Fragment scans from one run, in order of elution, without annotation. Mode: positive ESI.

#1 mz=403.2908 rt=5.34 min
strong (>30%): 195.0332 208.9912 385.0438
medium (5-30%): 196.0309 210.0046 327.0289 342.0711 343.0087 358.0776 359.0771 360.0638 361.0414 367.0360 370.9724 372.0445 383.9885 386.0501 387.0856
weak (<5%): 180.0862 208.0412 238.0660 270.0987 328.9836 341.0496 345.0751 357.0176 374.0959

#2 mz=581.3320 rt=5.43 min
strong (>30%): 343.0471 355.0355 387.0036 521.0483 562.9791
medium (5-30%): 195.0413 297.0201 298.0146 313.0359 315.0330 325.0415 327.1244 331.1030 341.0491 356.0717 359.0472 370.9917 373.1209 385.1081 387.9951 503.0633 504.0790 522.0577 564.0006
weak (<5%): 299.0393 309.0662 344.0481 345.0335 367.0240 369.1285 389.0331 536.9838 539.1052 547.0400 562.0426 564.9585

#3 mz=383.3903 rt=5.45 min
strong (>30%): 191.0450 217.0982 250.0692 341.1600 365.1554 366.1493
medium (5-30%): 133.0930 158.0856 161.0351 165.0141 167.0918 174.0879 175.1331 176.1194 192.0217 218.0829 324.1476 342.1356 367.1425
weak (<5%): 117.1018 134.0224 208.0442 251.0513

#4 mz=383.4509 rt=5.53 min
strong (>30%): 191.0109 217.0906 341.1215 365.1563 366.1396
medium (5-30%): 158.0866 160.9108 164.9754 167.0611 175.1332 176.1147 192.0113 218.1111 250.0433 342.1152 367.1004
weak (<5%): 117.1384 133.0801 200.0719 208.0204 251.0898 307.0848 324.1652

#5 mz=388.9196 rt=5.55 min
strong (>30%): 345.0413 369.0575 371.0400
medium (5-30%): 209.0419 309.0515 317.1044 319.0228 323.0488 327.0748 329.0646 341.0800 343.0347 346.0563 347.0659 351.0347 359.0215 370.0815 371.9674
weak (<5%): 193.0154 313.0395 326.0954 337.0491 352.0493 353.0109 361.0244

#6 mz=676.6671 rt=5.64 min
strong (>30%): 318.0891 367.1547 385.1515
medium (5-30%): 292.0565 319.0808 321.1676 337.1440 349.2162 368.1603 372.0687 373.0955 386.1126 488.1891 489.1655 646.2025 647.1993 658.2164 659.1961
weak (<5%): 269.1240 294.1215 307.1397 331.1230 339.1909 355.1768 458.2215 470.2137 506.2009

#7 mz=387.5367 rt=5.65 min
strong (>30%): 345.0571 369.0420
medium (5-30%): 309.0565 319.0228 323.0819 325.0806 326.0292 327.0281 341.0393 346.0519 347.1025 351.0324 359.0351 370.0461 371.0128
weak (<5%): 205.0489 209.0229 238.0804 317.0760 337.0298 343.0412 344.0588 352.0555

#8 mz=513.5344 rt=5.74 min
strong (>30%): 355.1409
medium (5-30%): 187.1179 264.1172 343.1808 345.1727 356.1497
weak (<5%): 344.1924 346.1657

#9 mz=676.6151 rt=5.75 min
strong (>30%): 318.0567 367.1217 385.1204
medium (5-30%): 292.0946 307.2610 319.0698 321.0877 337.2385 339.1346 349.1752 368.0869 372.0266 372.2543 373.0911 386.1674 458.0830 461.1649 464.9586 470.0792 488.1626 489.1396 615.1235 631.2224 646.2281 647.1755 657.0864 658.2358 659.2783
weak (<5%): 308.2269 355.0674 387.2195 426.1435 463.2186 506.1577 642.0125 648.3113

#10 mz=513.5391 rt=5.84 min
strong (>30%): 343.1739 355.1661
medium (5-30%): 208.0485 324.1216 344.1292 356.1595
weak (<5%): 187.1476 188.1045 264.1404 345.1686

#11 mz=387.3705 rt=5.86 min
strong (>30%): 345.0668 346.0536 369.0483
medium (5-30%): 166.9961 193.0160 195.0500 299.0551 309.0209 317.0464 323.0670 326.9900 328.0750 329.0611 341.0916 343.1045 347.0496 351.0772 352.9941 356.0953 359.0895 368.0273 370.0378 371.0166
weak (<5%): 130.0572 205.0457 209.0060 295.0497 311.0015 313.0433 331.0647 340.0691 341.9542 344.0577 354.0705 355.0908 360.0454

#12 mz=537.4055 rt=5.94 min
strong (>30%): 343.1578
medium (5-30%): 175.0938 195.0633 344.1422 519.0854 521.0428
weak (<5%): 179.9818 195.9926 520.0837

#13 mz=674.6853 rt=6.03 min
strong (>30%): 318.0496 383.1121
medium (5-30%): 292.0834 319.0597 347.1211 365.1027 372.0533 384.1389 486.1902 487.1349 504.1083
weak (<5%): 293.0864 320.1312 321.1278 366.1436 646.2191 647.2632 656.1307

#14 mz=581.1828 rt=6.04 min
strong (>30%): 521.0622
medium (5-30%): 329.0532 355.0157 371.0515 385.1599 522.0549 535.0584 563.0255 564.0215
weak (<5%): 195.0240 343.0348 387.0709 503.0485 519.0997 545.1058 561.0480

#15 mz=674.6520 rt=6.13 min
strong (>30%): 318.0433 383.1187
medium (5-30%): 291.9603 295.1138 319.0986 347.0901 365.1632 366.1893 372.0801 384.1716 484.9790 486.1110 487.1761 504.1633 505.0731 613.9637 630.2050 655.0110 657.0667
weak (<5%): 199.1044 201.9257 320.0517 348.1708 373.0681 422.1234 469.1214 497.0269 499.0424 500.1279 555.0878 557.0579 609.9611 615.1000 641.9998 656.1205 658.1622

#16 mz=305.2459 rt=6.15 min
strong (>30%): 165.0571 166.9695 237.0733 245.0541 273.0219
medium (5-30%): 139.0872 166.0476 238.0095 274.0224 277.0031 287.0114
weak (<5%): 167.9936 246.0273 262.9804 291.0530

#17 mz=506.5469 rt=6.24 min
strong (>30%): 367.1430 488.2141
medium (5-30%): 148.0440 173.0624 199.1267 202.0198 203.0240 280.1151 287.1533 294.0895 307.1410 319.1412 321.1533 331.1306 337.1658 339.1672 349.1401 350.1544 355.1496 368.1898 385.1320 386.1379 458.1840 470.1747 489.2148
weak (<5%): 160.0409 171.0478 197.1104 253.1930 269.1403 295.1249 320.0864 322.1460 323.1635 440.1162 442.2174

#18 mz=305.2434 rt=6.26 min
strong (>30%): 165.0257 167.0028 237.0205 245.0516 273.0044
medium (5-30%): 238.0290 263.0925 274.0692 276.9746
weak (<5%): 139.0381 167.9905 195.0685 207.0393 286.9326

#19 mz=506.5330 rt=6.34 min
strong (>30%): 202.0510 367.1723 368.1742 488.1739
medium (5-30%): 148.0460 159.0755 160.0556 173.0942 183.0658 187.0545 197.1283 199.0506 203.0708 239.0871 279.0583 280.0827 294.0890 295.0983 307.0912 319.1334 321.1837 323.1530 331.1298 337.0712 339.1813 349.1161 350.1229 355.2168 358.2183 385.0899 386.1493 442.1757 458.1826 470.2003 487.1430 489.1645

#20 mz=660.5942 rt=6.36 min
strong (>30%): 318.0737 369.1459 370.1351 401.0889 641.0251 642.1479 643.0555
medium (5-30%): 292.0464 302.1938 319.0535 372.1037 384.9818 387.0950 449.0154 451.0425 466.1450 467.0220 473.0898 490.2073 491.0479 549.2595 591.0422 596.9425 598.1244 599.0255 600.1303 601.9645 615.0225 617.0168 617.9196 619.0257 625.1023 627.0574 629.0039 630.0833 644.1004

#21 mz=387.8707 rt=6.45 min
strong (>30%): 208.9939 219.0121 359.0426
medium (5-30%): 159.0233 167.0260 181.0366 220.0181 221.0331 308.9995 331.0786 341.0405 345.0428 360.0841 369.0188 371.0463
weak (<5%): 193.0753 195.0308 208.0011 310.0280 326.9795 329.0206 341.9779 370.0121

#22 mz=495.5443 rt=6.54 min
strong (>30%): 261.0410 275.0712 330.0711 477.1495
medium (5-30%): 145.0592 262.1152 263.0173 276.0744 288.0264 302.1160 331.0747 347.0755 460.1425 478.1196 479.0973
weak (<5%): 182.9907 217.1406 312.8929 315.0983 386.0657 435.1747 459.8776

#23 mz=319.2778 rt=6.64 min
strong (>30%): 165.0563 181.0067 251.0330
medium (5-30%): 182.0635 287.0237
weak (<5%): 166.0302 252.0892

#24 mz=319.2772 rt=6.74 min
strong (>30%): 165.0480 181.0169
medium (5-30%): 181.9955 251.0372 287.0461
weak (<5%): 166.0304 252.0909 259.0161

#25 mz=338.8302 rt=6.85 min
strong (>30%): 305.9917 306.9697 307.9665 321.9798 323.9108
medium (5-30%): 165.0504 200.9459 205.0109 270.9644 279.0034 296.9733 301.9954 304.9942 308.9667 322.9221 325.0058 336.9653
weak (<5%): 191.0530 229.9908 245.0124 274.0928 278.0282 295.9561 301.0481 318.9651

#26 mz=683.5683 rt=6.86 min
strong (>30%): 397.2223 525.2249
medium (5-30%): 343.1461 355.1393 356.1632 357.1844 367.1246 368.1677 398.2310 513.1918 514.2263 526.1460 665.1918 666.2577
weak (<5%): 527.2151

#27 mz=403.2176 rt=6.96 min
strong (>30%): 195.0292 208.9847
medium (5-30%): 208.0511 209.9316 360.9972
weak (<5%): 206.9766 385.0652

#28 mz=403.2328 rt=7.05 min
strong (>30%): 195.0147 208.9910
medium (5-30%): 208.0636 209.9799 361.0467 385.0099
weak (<5%): 196.0094

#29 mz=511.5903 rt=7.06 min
strong (>30%): 265.0945 346.1151 495.1410
medium (5-30%): 219.1143 247.1061 266.2106 275.0475 301.1480 347.1003 493.0227
weak (<5%): 166.0943 220.0596 248.0273 273.2469 276.1227 353.1734 492.1274

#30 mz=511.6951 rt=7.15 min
strong (>30%): 495.1302
medium (5-30%): 265.1115 346.1759
weak (<5%): 247.1170 301.1558

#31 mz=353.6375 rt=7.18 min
strong (>30%): 165.0693 214.9600 285.0128
medium (5-30%): 166.0921 216.0188 216.9852 286.0057 287.0064 292.9894 321.0002
weak (<5%): 310.9488 321.9773 323.0165

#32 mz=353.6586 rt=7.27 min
strong (>30%): 165.0040 214.9773 285.0269
medium (5-30%): 165.9998 215.9278 217.0002 285.9939 286.9814 293.0498 321.0052 322.0340 323.0549

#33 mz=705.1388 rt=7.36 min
strong (>30%): 353.0194
medium (5-30%): 214.9886 284.9903 354.0154

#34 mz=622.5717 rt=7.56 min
strong (>30%): 594.3373 604.3118
medium (5-30%): 225.1046 237.1135 302.1722 306.1130 324.1347 389.1769 407.2126 425.1725 476.3028 505.2651 506.2671 523.2951 550.3262 551.2771 559.2944 560.3129 576.3328 577.3003 578.2656 586.2795 595.2734 605.3306
weak (<5%): 288.0711 377.1810 390.1802 477.3316 487.2418 515.3032 521.3520 524.2356 545.2651 558.3872 569.2889 606.2523

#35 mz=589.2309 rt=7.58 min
strong (>30%): 259.0258 571.0171
medium (5-30%): 216.0135 217.0011 231.0007 247.0705 260.0062 274.9633 313.0098 527.0568 529.0253 556.9869 557.9658 561.0450 571.9814
weak (<5%): 285.0084 286.9623 330.9793 510.9643 513.0281 530.0552 538.9717 542.9948

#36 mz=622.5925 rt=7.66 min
strong (>30%): 588.9599 604.3052 605.2844
medium (5-30%): 225.0528 237.1015 302.1235 302.9555 306.1062 389.1223 407.1736 476.2415 477.2845 505.2382 506.2063 523.3180 550.3501 551.3413 576.3431 577.3295 578.3016 586.3210 589.9414 594.3190 595.3215 603.0713
weak (<5%): 320.1419 324.0613 390.1995 408.1826 487.3680 495.2858 549.2937 558.3619 560.3918 569.3108 587.3354

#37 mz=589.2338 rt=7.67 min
strong (>30%): 259.0187 571.0098
medium (5-30%): 215.9655 247.0432 260.0159 275.0281 312.9926 527.0294 528.9910 556.9822 560.9783 572.0096
weak (<5%): 217.0040 231.0077 330.9819 513.1017 529.9691 539.0432 543.0385 557.9678 573.0106

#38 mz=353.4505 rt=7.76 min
strong (>30%): 165.0183 214.9778 285.0160
medium (5-30%): 166.0623 215.9460 216.9754 273.0165 286.0104 286.9935 311.0686 321.0068 322.0397
weak (<5%): 293.0160 338.0256

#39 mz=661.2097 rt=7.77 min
strong (>30%): 611.0087 612.0053 629.0040
medium (5-30%): 352.9423 583.0193 612.9567 630.0003 643.0015
weak (<5%): 584.0744

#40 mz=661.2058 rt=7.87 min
strong (>30%): 610.9890 611.9692 628.9883
medium (5-30%): 583.0311 613.0458 629.9479 642.9956 644.2827
weak (<5%): 352.9605 584.0345 631.0016

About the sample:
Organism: Fungi
Mass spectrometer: amaZon X
Preparation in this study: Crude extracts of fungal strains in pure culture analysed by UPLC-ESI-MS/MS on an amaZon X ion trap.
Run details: method: UPLC-ESI-MS/MS, amaZon X; setting: root endosphere isolate; material: crude extract of pure fungal culture
Data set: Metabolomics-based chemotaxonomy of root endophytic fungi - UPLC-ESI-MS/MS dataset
